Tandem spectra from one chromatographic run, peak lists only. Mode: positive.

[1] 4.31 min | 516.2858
[516.281, 100]
[133.085, 7]
[144.076, 6]
[513.757, 5]

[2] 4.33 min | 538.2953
[538.294, 100]
[133.087, 5]
[177.111, 4]
[536.791, 3]
[144.075, 3]

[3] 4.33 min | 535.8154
[144.076, 100]

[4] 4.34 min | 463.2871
[463.286, 100]
[461.231, 16]

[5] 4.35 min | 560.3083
[560.308, 100]
[144.075, 3]
[557.801, 3]
[557.301, 3]
[558.300, 3]
[133.085, 3]
[166.088, 2]
[177.110, 1]
[479.254, 1]

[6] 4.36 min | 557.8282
[166.089, 100]
[133.085, 97]
[144.075, 69]
[188.099, 49]
[221.136, 32]

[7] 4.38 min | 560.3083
[560.307, 100]
[133.085, 13]
[557.799, 5]

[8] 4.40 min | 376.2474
[376.246, 100]
[255.161, 11]
[256.161, 8]
[105.069, 8]
[147.117, 6]
[313.204, 5]

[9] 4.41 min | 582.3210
[582.320, 100]
[177.111, 5]
[133.086, 4]
[579.314, 3]
[144.077, 3]
[579.811, 2]

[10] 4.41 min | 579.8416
[144.077, 100]
[133.085, 91]

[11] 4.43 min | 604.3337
[604.333, 100]
[166.088, 4]
[133.087, 3]
[144.075, 3]
[601.322, 3]

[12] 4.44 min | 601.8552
[177.112, 100]
[166.091, 97]
[133.087, 75]
[188.106, 66]
[144.078, 39]

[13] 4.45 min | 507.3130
[507.313, 100]
[505.262, 10]

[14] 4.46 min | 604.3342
[604.334, 100]
[133.082, 5]
[601.330, 4]

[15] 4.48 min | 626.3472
[626.349, 100]
[133.086, 6]
[623.345, 5]
[177.110, 4]
[624.357, 4]
[144.080, 3]
[166.088, 3]
[624.317, 2]

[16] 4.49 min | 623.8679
[166.090, 100]
[144.078, 65]
[177.110, 54]
[133.086, 50]

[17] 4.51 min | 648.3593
[648.360, 100]
[166.089, 5]
[133.086, 4]
[144.075, 4]
[645.358, 4]
[177.112, 3]

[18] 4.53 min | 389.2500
[389.250, 100]
[387.199, 17]

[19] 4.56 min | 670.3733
[670.374, 100]
[144.077, 10]
[133.088, 5]
[667.867, 4]

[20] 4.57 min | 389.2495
[389.250, 100]
[387.231, 19]
[149.023, 7]
[387.201, 5]

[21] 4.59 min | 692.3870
[692.388, 100]
[689.374, 6]
[232.128, 5]
[188.104, 5]
[166.091, 4]
[689.864, 4]

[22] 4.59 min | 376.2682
[257.174, 100]
[258.178, 18]
[376.268, 11]
[149.130, 10]
[259.172, 6]

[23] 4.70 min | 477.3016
[475.251, 100]
[477.300, 100]
[199.133, 6]

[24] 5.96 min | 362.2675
[240.231, 100]
[307.271, 68]
[262.213, 36]
[183.174, 13]
[241.232, 13]
[355.262, 10]
[296.192, 5]
[126.053, 5]
[314.199, 4]

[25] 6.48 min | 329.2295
[329.227, 100]
[310.273, 10]
[292.258, 7]
[311.277, 4]

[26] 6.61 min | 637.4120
[637.410, 100]

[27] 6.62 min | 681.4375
[681.435, 100]
[679.455, 16]
[395.285, 3]

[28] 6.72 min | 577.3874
[577.390, 100]
[311.123, 15]
[142.940, 4]

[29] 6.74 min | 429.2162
[429.215, 100]
[136.920, 40]
[154.930, 19]
[305.109, 15]
[323.118, 14]
[341.129, 13]
[172.941, 11]
[400.176, 8]
[254.244, 8]
[342.126, 6]
[243.159, 5]
[190.956, 5]

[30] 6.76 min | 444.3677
[307.262, 100]
[444.367, 65]
[308.263, 22]
[325.273, 22]
[263.236, 20]
[399.168, 18]
[99.045, 16]
[245.229, 14]
[95.086, 11]
[163.147, 10]
[326.273, 10]
[400.170, 8]
[121.099, 8]
[105.069, 8]
[246.226, 6]
[241.109, 6]
[149.130, 6]
[109.099, 6]
[167.107, 6]
[323.254, 5]
[175.147, 5]
[179.176, 5]
[113.060, 5]
[413.183, 5]
[137.136, 5]
[123.117, 5]
[137.093, 5]
[151.110, 4]

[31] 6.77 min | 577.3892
[577.389, 100]
[574.405, 8]
[311.126, 6]

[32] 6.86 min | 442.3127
[442.312, 100]
[307.262, 11]
[323.253, 10]
[154.934, 4]
[439.277, 3]
[439.771, 3]
[357.125, 3]
[245.229, 3]
[324.263, 3]

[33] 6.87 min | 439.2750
[373.134, 100]
[439.274, 97]
[391.142, 81]
[355.127, 68]
[356.130, 50]
[392.150, 44]
[409.160, 38]
[337.114, 33]
[218.056, 31]

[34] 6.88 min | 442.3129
[442.311, 100]
[323.258, 15]
[307.262, 8]
[373.136, 7]
[439.762, 5]

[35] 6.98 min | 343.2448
[343.244, 100]
[253.214, 47]
[254.218, 16]
[255.220, 4]

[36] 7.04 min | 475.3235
[475.323, 100]
[405.161, 15]
[369.137, 11]
[423.168, 6]
[387.151, 6]
[351.126, 5]
[406.163, 4]
[388.153, 3]
[424.178, 3]
[407.158, 2]
[370.139, 2]

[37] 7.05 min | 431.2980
[431.297, 100]
[287.188, 21]
[367.143, 18]
[349.135, 11]
[225.150, 11]
[369.139, 11]
[269.179, 10]
[405.157, 9]
[387.154, 9]
[305.198, 7]
[288.191, 6]
[261.171, 5]
[243.162, 4]
[385.157, 4]
[423.173, 4]
[270.186, 4]
[396.154, 4]
[387.652, 4]
[306.270, 3]

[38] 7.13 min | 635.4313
[635.429, 100]
[357.146, 6]

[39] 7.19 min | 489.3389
[489.339, 100]
[367.101, 9]
[357.150, 6]
[426.149, 6]
[487.295, 5]
[437.190, 5]

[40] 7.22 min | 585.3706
[585.369, 100]
[227.126, 7]
[125.094, 5]
[582.860, 5]

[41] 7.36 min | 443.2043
[443.202, 100]
[142.938, 31]
[363.242, 13]
[325.275, 8]
[364.248, 4]

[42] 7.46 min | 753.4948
[753.495, 100]
[753.982, 4]

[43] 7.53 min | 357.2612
[357.261, 100]
[282.276, 10]
[283.285, 3]

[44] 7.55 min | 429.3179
[429.318, 100]
[157.541, 5]
[140.102, 5]

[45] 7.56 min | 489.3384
[489.338, 100]
[401.163, 13]
[419.177, 11]
[383.157, 9]
[365.145, 6]
[437.188, 4]
[420.183, 3]
[366.149, 3]
[402.169, 2]
[385.150, 2]
[133.088, 2]

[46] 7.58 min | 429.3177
[429.316, 100]
[308.292, 18]
[339.295, 7]
[309.303, 7]
[214.141, 5]

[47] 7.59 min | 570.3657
[570.364, 100]
[177.110, 7]
[133.083, 7]
[489.309, 6]

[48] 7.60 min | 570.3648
[570.362, 100]
[489.311, 10]
[233.074, 6]
[568.360, 6]
[189.042, 5]

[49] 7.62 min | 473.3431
[473.340, 100]
[403.202, 9]
[255.230, 5]

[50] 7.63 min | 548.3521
[548.349, 100]
[545.845, 7]

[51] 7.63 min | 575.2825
[575.281, 100]
[455.328, 13]
[573.361, 6]
[495.316, 4]

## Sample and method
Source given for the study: Homo sapiens
MS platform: maXis
Health: asthma
Material: child mattress dust
Dataset: Mattress Dust
